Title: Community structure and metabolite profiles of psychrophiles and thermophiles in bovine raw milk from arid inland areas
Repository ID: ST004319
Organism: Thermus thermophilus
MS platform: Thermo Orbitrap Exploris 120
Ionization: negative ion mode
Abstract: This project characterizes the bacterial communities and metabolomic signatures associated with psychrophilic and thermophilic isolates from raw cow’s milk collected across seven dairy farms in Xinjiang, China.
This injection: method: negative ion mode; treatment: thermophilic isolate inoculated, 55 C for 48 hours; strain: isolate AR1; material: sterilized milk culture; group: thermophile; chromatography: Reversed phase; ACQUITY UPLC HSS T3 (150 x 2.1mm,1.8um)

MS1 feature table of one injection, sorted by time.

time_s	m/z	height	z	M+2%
194	114.9344	4.0e4	-	-
194	372.9021	2.2e4	-	-
197	182.0463	1.2e5	-	-
197	111.0203	5.3e4	-	-
197	117.9290	9.4e4	-	-
197	300.9998	3.4e4	-	-
199	117.9290	8.8e4	-	-
199	100.9339	2.6e4	-	-
200	324.8828	1.9e4	-	-
200	173.0559	1.3e4	-	-
201	213.9642	5.4e4	1	11
202	447.1518	1.5e4	-	-
204	117.9290	9.3e4	-	-
205	146.9615	6.5e4	-	-
206	209.0824	1.4e4	-	-
206	501.1629	2.5e4	1	-
207	117.9290	9.5e4	-	-
207	128.0356	4.0e4	-	-
207	194.9247	1.5e4	-	-
207	390.8750	1.4e4	-	-
208	192.9293	3.3e4	-	-
210	194.9247	1.7e4	-	-
211	402.1050	1.0e5	1	5
211	457.0453	9.3e4	1	-
211	375.0860	5.6e4	1	36
211	439.0347	2.5e4	-	-
211	469.0674	1.7e4	-	-
211	111.0203	5.2e4	-	-
211	513.1626	3.6e4	1	-
211	159.0452	2.2e4	-	-
211	117.9290	9.9e4	-	-
211	101.0247	8.7e4	-	-
211	144.9161	2.4e4	-	-
212	111.0203	5.0e4	-	-
213	114.9344	4.5e4	-	-
213	195.9140	1.6e4	-	-
214	193.9271	1.3e4	-	-
215	305.0442	2.2e4	-	-
215	109.0298	1.6e4	-	-
215	373.0573	1.4e4	-	-
216	117.9290	1.0e5	-	-
216	146.9237	3.5e4	-	-
217	130.0876	5.3e4	-	-
217	237.0410	3.1e4	-	-
217	183.1031	1.6e4	-	-
218	521.2046	2.1e4	1	-
218	129.0197	3.1e4	-	-
218	194.9169	2.3e4	-	-
219	189.0197	2.8e4	-	-
220	102.9339	2.2e4	-	-
220	100.9339	3.4e4	-	-
221	461.1674	2.1e4	-	-
221	517.1579	1.0e5	1	-
221	515.1786	6.9e4	1	-
221	471.1519	1.7e4	-	-
221	431.1930	1.3e4	-	-
222	263.1295	6.5e4	1	-
222	276.9198	1.6e4	-	-
222	117.9290	1.1e5	-	-
222	355.1039	1.1e5	1	7
222	473.0404	3.5e4	1	-
222	418.1000	3.1e4	1	-
222	391.0810	3.1e4	1	31
222	529.1579	1.4e4	-	-
223	175.0404	8.1e4	1	-
223	265.1452	1.5e4	-	-
223	187.0075	1.4e4	-	-
223	191.0355	1.5e5	1	-
223	194.8944	1.8e4	-	-
224	168.9898	1.4e4	-	-
225	421.1374	1.8e4	-	-
225	244.9980	1.3e4	-	-
226	117.9290	1.2e5	-	-
226	453.1048	1.5e4	-	-
226	207.0126	1.3e4	-	-
227	185.1187	1.3e4	-	-
227	225.1138	2.6e4	-	-
227	187.1343	1.3e4	-	-
227	194.9176	2.1e4	-	-
228	194.9889	1.3e4	-	-
228	385.1150	1.4e4	-	-
228	168.9898	1.4e4	-	-
228	227.0389	1.3e4	-	-
229	111.0203	5.3e4	-	-
229	461.1676	1.5e4	-	-
230	183.0051	4.3e4	-	-
230	531.1731	2.2e4	-	-
231	194.9180	1.7e4	-	-
231	117.9290	1.2e5	-	-
232	130.0877	7.1e4	-	-
232	213.0261	3.5e4	-	-
232	337.0937	2.3e4	-	-
232	122.0251	4.4e4	-	-
232	103.0404	2.1e4	-	-
232	627.2314	1.3e4	-	-
232	175.0403	2.5e4	-	-
232	361.1512	2.1e4	-	-
232	148.9192	1.7e4	-	-
232	581.2263	1.5e4	-	-
233	228.0299	3.0e4	-	-
